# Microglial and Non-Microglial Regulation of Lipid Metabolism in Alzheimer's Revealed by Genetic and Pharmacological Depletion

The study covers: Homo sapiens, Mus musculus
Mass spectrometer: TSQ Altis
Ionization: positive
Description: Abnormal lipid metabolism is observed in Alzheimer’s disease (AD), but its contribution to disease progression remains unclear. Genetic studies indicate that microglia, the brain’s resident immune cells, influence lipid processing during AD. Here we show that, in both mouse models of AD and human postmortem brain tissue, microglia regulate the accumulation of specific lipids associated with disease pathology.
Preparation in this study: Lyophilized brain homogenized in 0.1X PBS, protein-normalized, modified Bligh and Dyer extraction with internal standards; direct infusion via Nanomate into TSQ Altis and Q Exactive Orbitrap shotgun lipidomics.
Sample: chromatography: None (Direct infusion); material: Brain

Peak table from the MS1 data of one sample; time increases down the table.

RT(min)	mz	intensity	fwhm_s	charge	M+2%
0.52	965.6	3.9e5	15	-	-
0.52	691.6	3.9e5	14	-	-
0.53	867.8	5.3e5	3	1	-
0.53	968.7	3.9e5	13	-	-
0.53	928.0	3.9e5	6	-	-
0.54	723.6	6.4e5	6	-	-
0.54	969.0	5.0e5	28	-	-
0.54	991.2	4.2e5	20	1	-
0.54	733.4	4.2e5	40	-	-
0.55	604.5	5.1e5	15	-	-
0.55	657.3	3.8e5	13	-	-
0.56	762.5	5.7e5	35	-	-
0.56	895.1	4.8e5	22	-	-
0.56	973.9	4.4e5	5	-	-
0.56	572.6	3.8e5	8	-	-
0.57	761.5	6.5e5	10	-	-
0.57	562.3	4.8e5	14	-	-
0.57	966.0	4.6e5	4	-	-
0.57	709.6	4.1e5	5	-	-
0.57	844.2	4.1e5	15	-	-
0.58	718.0	4.6e5	11	-	-
0.58	860.0	4.4e5	6	-	-
0.58	718.9	4.3e5	11	1	-
0.58	982.6	4.0e5	15	-	-
0.58	959.1	4.0e5	12	-	-
0.59	651.2	9.2e5	9	-	-
0.59	839.4	8.4e5	5	-	-
0.59	752.9	5.4e5	11	-	-
0.59	706.5	5.2e5	4	-	-
0.59	596.6	4.6e5	9	-	-
0.59	757.7	4.4e5	3	-	-
0.59	912.3	4.1e5	273	-	-
0.59	848.1	4.8e5	3	-	-
0.59	827.1	4.4e5	15	-	-
0.59	879.6	4.2e5	8	-	-
0.60	552.7	5.1e5	14	1	-
0.60	801.1	4.9e5	2	-	-
0.60	558.1	4.5e5	7	-	-
0.60	555.2	4.3e5	21	-	-
0.60	911.1	3.9e5	3	-	-
0.60	950.4	3.8e5	11	1	-
0.61	713.3	6.0e5	6	-	-
0.61	714.4	5.3e5	8	1	-
0.61	963.6	4.7e5	15	-	-
0.61	647.6	4.6e5	9	-	-
0.61	588.4	4.6e5	3	-	-
0.61	654.6	4.0e5	3	-	-
0.62	605.4	5.3e5	15	-	-
0.62	863.6	5.3e5	13	-	-
0.62	975.0	4.8e5	3	-	-
0.62	900.6	4.5e5	18	1	-
0.62	553.6	4.4e5	34	-	-
0.62	972.3	4.2e5	9	-	-
0.62	537.0	3.9e5	8	-	-
0.63	824.5	1.0e6	5	-	-
0.63	823.3	6.0e5	8	-	-
0.63	717.5	4.6e5	8	1	-
0.63	811.1	3.9e5	5	-	-
0.63	639.3	3.8e5	19	-	-
0.64	625.3	6.2e5	269	-	-
0.64	626.2	5.2e5	9	-	-
0.64	941.6	4.6e5	3	-	-
0.64	933.9	4.1e5	6	-	-
0.64	856.4	3.9e5	3	-	-
0.64	777.1	3.9e5	8	-	-
0.64	525.2	6.9e5	42	-	-
0.64	820.1	5.2e5	4	-	-
0.64	944.5	4.9e5	8	-	-
0.64	982.1	3.8e5	7	-	-
0.65	822.5	7.2e5	285	-	-
0.65	519.3	4.7e5	16	-	-
0.65	583.0	4.6e5	21	-	-
0.65	594.0	4.5e5	13	-	-
0.65	939.0	4.3e5	6	1	-
0.65	927.6	4.2e5	10	-	-
0.65	997.8	4.1e5	22	1	-
0.65	993.6	3.8e5	19	-	-
0.66	617.3	7.6e5	21	-	-
0.66	615.6	5.7e5	3	-	-
0.66	618.3	5.3e5	5	-	-
0.66	878.4	5.2e5	18	-	-
0.66	747.4	5.0e5	21	-	-
0.66	962.7	4.9e5	9	-	-
0.66	887.5	4.3e5	13	-	-
0.66	882.4	3.9e5	5	-	-
0.66	652.8	3.9e5	6	-	-
0.67	777.5	5.8e5	27	-	-
0.67	876.7	4.2e5	7	-	-
0.67	974.4	4.0e5	14	-	-
0.67	972.5	3.9e5	8	-	-
0.67	923.0	3.8e5	16	-	-
0.68	907.6	4.7e5	12	-	-
0.68	528.3	3.8e5	15	-	-
0.69	711.6	6.8e5	6	-	-
0.69	929.4	6.6e5	4	-	-
0.69	902.3	4.9e5	6	-	-
0.69	757.3	4.5e5	8	-	-
0.69	991.8	4.4e5	5	-	-
0.69	996.0	4.1e5	14	-	-
0.69	727.1	3.9e5	10	-	-
